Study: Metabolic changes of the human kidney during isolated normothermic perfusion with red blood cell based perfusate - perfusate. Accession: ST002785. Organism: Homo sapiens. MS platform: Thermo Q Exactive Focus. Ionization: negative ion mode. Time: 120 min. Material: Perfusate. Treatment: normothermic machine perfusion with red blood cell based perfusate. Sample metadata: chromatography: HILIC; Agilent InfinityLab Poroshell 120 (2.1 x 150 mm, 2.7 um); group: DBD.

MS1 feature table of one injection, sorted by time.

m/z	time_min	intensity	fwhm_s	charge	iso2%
174.907	14.16	3.8e4	5	-	-
174.895	14.17	2.2e5	4	-	-
115.007	14.18	2.5e5	15	-	-
140.973	14.18	3.2e4	8	-	-
174.893	14.19	1.9e5	1	-	-
78.958	14.19	2.2e5	6	-	-
96.977	14.20	7.7e4	5	-	-
76.970	14.20	5.9e4	9	-	-
111.000	14.22	5.6e4	63	-	-
119.069	14.22	5.0e4	14	-	-
159.077	14.23	3.1e4	4	-	-
78.958	14.24	2.1e5	4	-	-
174.905	14.25	3.1e4	3	-	-
96.977	14.26	6.9e4	5	-	-
175.005	14.26	4.4e4	6	-	-
125.900	14.27	3.5e4	3	-	-
174.894	14.27	2.1e5	18	-	-
76.970	14.29	6.0e4	9	-	-
193.026	14.29	3.8e4	5	-	-
159.077	14.29	3.2e4	7	-	-
78.958	14.30	2.1e5	7	-	-
174.907	14.30	4.4e4	1	-	-
91.031	14.31	4.0e4	7	-	-
175.020	14.31	1.9e5	2	-	-
119.070	14.31	4.1e4	3	-	-
201.412	14.31	3.5e4	6	-	-
96.977	14.33	6.9e4	4	-	-
174.907	14.34	3.9e4	5	-	-
78.958	14.35	2.0e5	4	-	-
115.007	14.35	2.3e5	27	-	-
175.016	14.37	1.7e5	5	-	-
196.914	14.37	5.1e4	33	-	-
193.026	14.37	3.2e4	6	-	-
84.009	14.38	5.4e4	81	-	-
118.999	14.38	5.0e4	4	-	-
78.958	14.40	2.2e5	5	-	-
96.977	14.40	7.3e4	2	-	-
76.970	14.40	6.1e4	1	-	-
156.893	14.40	3.5e4	63	-	-
119.000	14.41	5.0e4	2	-	-
193.026	14.41	3.5e4	14	-	-
76.970	14.42	5.8e4	3	-	-
125.900	14.42	4.1e4	9	-	-
119.070	14.43	4.3e4	3	-	-
174.890	14.43	3.3e4	4	-	-
224.096	14.44	5.5e4	329	-	-
119.000	14.45	4.9e4	6	-	-
125.900	14.46	3.2e4	2	-	-
78.958	14.47	1.9e5	6	-	-
76.970	14.49	5.3e4	4	-	-
174.907	14.49	4.6e4	6	-	-
96.977	14.49	7.3e4	9	-	-
175.018	14.50	2.2e5	6	-	-
119.069	14.50	5.2e4	6	-	-
125.900	14.51	4.2e4	4	-	-
182.997	14.52	3.0e4	16	-	-
78.958	14.52	2.0e5	7	-	-
96.960	14.54	3.2e4	85	-	-
175.020	14.55	1.8e5	3	-	-
119.070	14.55	4.3e4	3	-	-
174.894	14.57	2.1e5	4	-	-
119.000	14.57	4.8e4	4	-	-
175.005	14.57	4.5e4	3	-	-
96.977	14.58	8.0e4	6	-	-
76.970	14.58	6.2e4	9	-	-
78.958	14.59	2.1e5	7	-	-
118.999	14.59	3.8e4	4	-	-
272.924	14.59	1.2e5	168	-	-
119.000	14.61	5.1e4	7	-	-
100.985	14.62	2.0e5	82	-	-
78.959	14.62	1.3e5	3	-	-
174.895	14.65	2.0e5	19	-	-
175.006	14.65	3.6e4	17	-	-
193.026	14.65	3.3e4	4	-	-
78.958	14.67	1.9e5	7	-	-
125.900	14.69	4.2e4	17	-	-
78.958	14.74	2.1e5	4	-	-
76.970	14.74	5.9e4	6	-	-
174.907	14.74	4.3e4	12	-	-
156.893	14.74	3.0e4	17	-	-
174.899	14.75	4.7e4	2	-	-
78.958	14.76	2.1e5	5	-	-
175.018	14.78	2.0e5	21	-	-
175.016	14.80	9.2e4	4	-	-
78.958	14.81	2.1e5	5	-	-
88.988	14.81	1.6e5	17	-	-
96.960	14.82	3.4e4	15	-	-
76.970	14.84	6.0e4	4	-	-
78.958	14.85	1.7e5	3	-	-
156.895	14.87	3.3e4	31	-	-
193.026	14.87	3.8e4	9	-	-
196.903	14.87	3.1e4	7	-	-
76.970	14.88	5.9e4	6	-	-
78.958	14.95	1.9e5	10	-	-
76.970	14.99	6.1e4	6	-	-
78.958	15.01	2.1e5	9	-	-
174.893	15.01	1.8e5	8	-	-
91.031	15.01	4.2e4	51	-	-
125.900	15.01	3.3e4	4	-	-
123.022	15.03	9.0e4	375	-	-
193.026	15.03	3.6e4	17	-	-
115.007	15.04	2.3e5	25	-	-
131.071	15.09	5.6e4	50	-	-
78.958	15.10	1.9e5	6	-	-
76.970	15.11	5.8e4	9	-	-
175.004	15.13	3.5e4	6	-	-
78.958	15.14	1.8e5	9	-	-
358.906	15.15	5.3e4	214	-	-
125.900	15.15	4.0e4	8	-	-
140.986	15.17	7.1e4	106	-	-
105.019	15.20	1.3e5	115	-	-
175.005	15.22	3.3e4	48	-	-
125.900	15.22	3.2e4	3	-	-
174.907	15.22	3.6e4	18	-	-
78.958	15.25	1.8e5	9	-	-
76.970	15.25	6.8e4	5	-	-
175.018	15.26	1.9e5	11	-	-
119.069	15.26	5.8e4	14	-	-
158.127	15.26	3.0e4	97	-	-
115.007	15.26	2.2e5	14	-	-
125.900	15.27	3.2e4	4	-	-
583.974	15.28	5.0e4	167	-	-
78.958	15.31	2.1e5	3	-	-
125.900	15.31	3.5e4	3	-	-
196.903	15.33	3.3e4	13	-	-
125.900	15.34	3.4e4	4	-	-
98.967	15.34	4.4e4	28	-	-
78.958	15.35	1.9e5	6	-	-
174.899	15.35	5.6e4	26	-	-
174.907	15.35	3.6e4	17	-	-
111.009	15.36	5.9e4	50	-	-
174.895	15.37	1.8e5	13	-	-
131.071	15.38	5.3e4	24	-	-
193.026	15.38	3.2e4	6	-	-
76.970	15.41	5.3e4	5	-	-
638.005	15.42	7.3e4	175	1	-
125.900	15.44	3.6e4	9	-	-
90.019	15.44	3.0e4	5	-	-
175.022	15.47	4.5e4	4	-	-
91.031	15.48	4.2e4	19	-	-
78.958	15.48	1.9e5	4	-	-
76.970	15.51	6.1e4	8	-	-
125.900	15.52	3.6e4	5	-	-
175.018	15.53	1.8e5	17	-	-
174.893	15.53	1.6e5	19	-	-
78.958	15.54	1.7e5	7	-	-
85.029	15.54	5.4e4	44	-	-
78.958	15.56	1.8e5	3	-	-
193.026	15.56	3.1e4	13	-	-
196.903	15.58	3.6e4	11	-	-
131.071	15.59	5.3e4	32	-	-
174.899	15.61	4.4e4	6	-	-
76.970	15.62	6.4e4	7	-	-
119.070	15.62	5.2e4	16	-	-
78.958	15.64	1.8e5	14	-	-
174.893	15.65	1.6e5	3	-	-
550.829	15.65	3.0e4	13	-	-
125.900	15.68	3.7e4	10	-	-
175.007	15.69	3.0e4	3	-	-
125.900	15.70	3.0e4	3	-	-
159.077	15.72	3.0e4	4	-	-
76.970	15.77	6.2e4	7	-	-
174.899	15.78	4.1e4	11	-	-
125.900	15.80	3.5e4	5	-	-
159.077	15.81	3.3e4	6	-	-
125.900	15.82	4.2e4	4	-	-
374.865	15.83	3.3e4	57	-	-
78.958	15.83	1.8e5	14	-	-
174.893	15.83	1.5e5	10	-	-
115.007	15.87	2.1e5	35	-	-
174.895	15.89	1.8e5	8	-	-
119.000	15.89	5.3e4	5	-	-
159.077	15.90	3.0e4	3	-	-
78.958	15.90	1.6e5	6	-	-
125.900	15.91	3.2e4	4	-	-
169.086	15.92	3.3e4	40	-	-
132.086	15.92	3.2e4	12	-	-
175.018	15.94	1.7e5	10	-	-
174.893	15.95	1.5e5	3	-	-
118.999	15.95	4.7e4	11	-	-
125.900	15.97	3.1e4	3	-	-
78.958	15.99	1.7e5	6	-	-
119.069	15.99	5.8e4	22	-	-
174.899	15.99	4.3e4	8	-	-
159.077	16.00	3.5e4	5	-	-
76.970	16.01	7.0e4	17	-	-
140.120	16.01	5.9e4	18	-	-
174.108	16.01	3.9e4	23	-	-
185.140	16.02	8.2e4	22	-	-
183.130	16.03	1.7e5	22	-	-
175.020	16.03	1.4e5	5	-	-
78.958	16.04	1.6e5	8	-	-
125.900	16.08	4.0e4	14	-	-
78.958	16.09	1.7e5	6	-	-
174.895	16.10	1.5e5	5	-	-
119.000	16.10	5.2e4	8	-	-
95.980	16.11	1.4e5	60	-	-
91.031	16.14	4.4e4	23	-	-
78.958	16.15	1.6e5	6	-	-
120.035	16.17	1.7e5	446	-	-
74.033	16.17	3.9e4	86	-	-
76.970	16.19	5.1e4	2	-	-
193.026	16.19	3.9e4	25	-	-
78.958	16.20	1.7e5	6	-	-
174.893	16.20	1.3e5	1	-	-
175.020	16.22	1.3e5	1	-	-
119.001	16.22	5.0e4	2	-	-
105.019	16.23	1.3e5	73	-	-
76.970	16.24	6.0e4	4	-	-
119.070	16.24	5.3e4	11	-	-
78.958	16.27	1.7e5	7	-	-
175.020	16.27	1.2e5	1	-	-
175.018	16.28	1.6e5	6	-	-
76.970	16.28	6.5e4	4	-	-
118.999	16.29	4.8e4	6	-	-
125.900	16.29	3.0e4	8	-	-
174.907	16.31	3.6e4	2	-	-
174.893	16.31	1.4e5	2	-	-
78.958	16.32	1.4e5	6	-	-
146.101	16.32	1.2e5	24	-	-
175.019	16.35	1.6e5	4	-	-
76.970	16.35	5.6e4	3	-	-
119.070	16.35	5.3e4	3	-	-
174.893	16.35	1.4e5	2	-	-
118.999	16.36	5.4e4	2	-	-
175.005	16.37	3.1e4	9	-	-
174.895	16.41	1.6e5	8	-	-
119.000	16.41	5.2e4	3	-	-
78.958	16.42	1.5e5	2	-	-
115.007	16.42	2.1e5	30	-	-
119.070	16.42	5.2e4	5	-	-
76.970	16.43	7.3e4	2	-	-
122.025	16.44	3.8e4	84	-	-
91.031	16.44	3.1e4	4	-	-
174.893	16.45	1.4e5	6	-	-
78.958	16.46	1.6e5	4	-	-
85.029	16.46	5.4e4	220	-	-
118.999	16.46	5.0e4	4	-	-
125.900	16.47	3.1e4	6	-	-
175.017	16.48	1.6e5	4	-	-
119.069	16.48	5.2e4	5	-	-
171.102	16.49	1.3e5	631	-	-
136.991	16.49	6.8e4	195	-	-
78.958	16.50	1.6e5	10	-	-
76.970	16.50	5.7e4	6	-	-
119.070	16.52	5.3e4	5	-	-
119.000	16.54	5.5e4	8	-	-
175.021	16.55	1.0e5	1	-	-
95.980	16.55	1.5e5	30	-	-
140.986	16.55	8.2e4	89	-	-
115.007	16.58	2.0e5	7	-	-
193.026	16.58	4.2e4	45	-	-
228.009	16.58	3.0e4	19	-	-
76.970	16.61	6.4e4	5	-	-
174.896	16.61	9.3e4	4	-	-
125.900	16.61	4.2e4	5	-	-
136.991	16.62	7.0e4	59	-	-
103.040	16.63	1.8e5	413	1	-
175.018	16.63	1.5e5	9	-	-
119.069	16.63	5.5e4	4	-	-
125.900	16.63	3.1e4	3	-	-
115.007	16.64	1.9e5	3	1	-
78.958	16.64	1.6e5	12	-	-
117.056	16.67	4.0e4	146	-	-
175.005	16.67	3.1e4	13	-	-
78.958	16.69	1.7e5	10	-	-
175.018	16.70	1.5e5	4	-	-
119.070	16.70	5.2e4	4	-	-
115.007	16.71	2.0e5	5	-	-
119.000	16.73	5.0e4	6	-	-
125.900	16.76	3.2e4	9	-	-
91.031	16.78	3.7e4	12	-	-
96.977	16.79	9.4e4	160	-	-
175.019	16.80	1.5e5	6	-	-
119.070	16.80	5.6e4	6	-	-
174.893	16.81	1.3e5	2	-	-
78.958	16.81	1.4e5	4	-	-
118.999	16.81	5.6e4	3	-	-
174.895	16.83	1.5e5	2	-	-
175.020	16.83	1.1e5	2	-	-
175.005	16.84	3.2e4	20	-	-
175.018	16.84	1.5e5	4	-	-
159.102	16.84	1.3e5	524	-	-
119.069	16.84	5.4e4	5	-	-
76.970	16.85	6.7e4	11	-	-
115.007	16.86	2.0e5	68	-	-
130.060	16.86	3.0e4	8	-	-
174.892	16.86	1.2e5	3	-	-
118.999	16.86	4.2e4	4	-	-
78.958	16.87	1.4e5	7	-	-
78.959	16.87	1.0e5	3	-	-
91.031	16.87	3.3e4	4	-	-
119.070	16.90	5.1e4	5	-	-
125.900	16.90	3.1e4	3	-	-
175.020	16.91	1.1e5	4	-	-
78.959	16.92	8.6e4	1	-	-
119.000	16.93	5.1e4	9	-	-
174.895	16.95	1.5e5	7	-	-
78.958	17.02	1.5e5	7	-	-
78.958	17.04	1.5e5	11	-	-
175.018	17.08	1.4e5	7	-	-
174.893	17.11	1.1e5	4	-	-
175.017	17.12	1.2e5	2	-	-
236.971	17.12	4.4e4	132	-	-
78.958	17.13	1.3e5	5	-	-
76.970	17.14	6.5e4	12	-	-
174.894	17.16	1.4e5	9	-	-
119.000	17.18	5.0e4	9	-	-
130.060	17.18	3.0e4	4	-	-
78.958	17.20	1.3e5	3	-	-
151.040	17.21	4.0e4	428	-	-
76.970	17.23	6.0e4	4	-	-
125.900	17.24	3.2e4	25	-	-
124.040	17.25	6.9e4	388	-	-
129.055	17.26	2.2e5	500	-	-
119.069	17.26	5.5e4	13	-	-
90.028	17.26	7.5e4	129	-	-
78.958	17.28	1.5e5	9	-	-
143.071	17.28	6.9e4	366	-	-
91.031	17.28	3.5e4	19	-	-
175.018	17.29	1.4e5	13	-	-
91.031	17.32	4.1e4	5	-	-
125.900	17.34	3.2e4	8	-	-
78.958	17.35	1.5e5	6	-	-
174.895	17.35	1.3e5	4	-	-
119.000	17.35	4.9e4	4	-	-
78.958	17.36	8.2e4	1	-	-
76.970	17.36	6.9e4	2	-	-
96.977	17.40	9.8e4	16	-	-
175.016	17.42	1.1e5	2	-	-
78.958	17.42	1.5e5	7	-	-
119.070	17.43	4.2e4	4	-	-
105.019	17.45	1.3e5	182	-	-
174.895	17.46	1.3e5	6	-	-
193.023	17.46	3.0e4	16	-	-
175.017	17.48	1.4e5	5	-	-
174.892	17.48	6.0e4	2	-	-
125.900	17.49	3.2e4	3	-	-
78.958	17.50	1.4e5	14	-	-
193.026	17.53	3.4e4	43	-	-
91.031	17.54	3.5e4	13	-	-
305.875	17.55	3.9e4	5	1	-
119.000	17.55	5.1e4	5	-	-
174.894	17.56	1.4e5	6	-	-
125.900	17.56	3.2e4	4	-	-
119.071	17.58	4.7e4	9	-	-
175.020	17.59	1.2e5	5	-	-
111.000	17.59	5.9e4	258	-	-
174.894	17.61	1.3e5	5	-	-
119.000	17.61	5.5e4	4	-	-
96.977	17.62	1.0e5	20	-	-
78.958	17.65	1.4e5	9	-	-
175.020	17.68	1.1e5	4	-	-
125.900	17.71	3.5e4	10	-	-
91.031	17.72	3.6e4	10	-	-
78.958	17.76	1.4e5	7	-	-
136.991	17.76	7.1e4	28	-	-
78.958	17.79	1.5e5	9	-	-
119.069	17.79	5.6e4	7	-	-
175.019	17.80	1.4e5	4	-	-
234.975	17.80	1.1e5	354	-	-
174.899	17.82	4.3e4	5	-	-
174.895	17.83	1.3e5	16	-	-
119.000	17.83	4.9e4	4	-	-
78.958	17.84	7.2e4	2	-	-
174.892	17.85	9.9e4	5	-	-
76.970	17.87	7.0e4	14	-	-
162.982	17.88	7.2e4	541	-	-
125.900	17.88	3.0e4	3	-	-
78.958	17.91	1.4e5	7	-	-
175.016	17.91	1.2e5	3	-	-
174.893	17.91	1.1e5	2	-	-
91.031	17.91	3.5e4	7	-	-
119.070	17.92	4.3e4	8	-	-
91.031	17.96	3.1e4	2	-	-
175.016	17.96	9.4e4	3	-	-
78.958	17.97	1.3e5	8	-	-
175.019	17.97	1.3e5	8	-	-
228.004	17.97	1.0e5	300	-	-
115.007	18.01	1.8e5	10	-	-
91.031	18.01	3.1e4	3	-	-
256.871	18.01	6.4e4	232	-	-
175.017	18.02	1.2e5	5	-	-
78.958	18.03	1.4e5	3	-	-
174.896	18.03	8.5e4	3	-	-
91.031	18.05	3.1e4	3	-	-
125.900	18.07	3.2e4	4	-	-
111.009	18.09	6.0e4	171	-	-
151.061	18.10	4.9e4	237	-	-
174.895	18.13	1.3e5	5	-	-
228.009	18.13	3.1e4	10	-	-
78.958	18.14	1.3e5	12	-	-
175.020	18.14	1.1e5	10	-	-
125.900	18.15	3.2e4	7	-	-
136.991	18.16	6.2e4	10	-	-
202.035	18.17	4.0e4	97	-	-
168.988	18.18	3.0e4	11	-	-
131.071	18.19	6.1e4	249	-	-
174.899	18.21	3.9e4	20	-	-
360.958	18.23	7.5e4	201	-	-
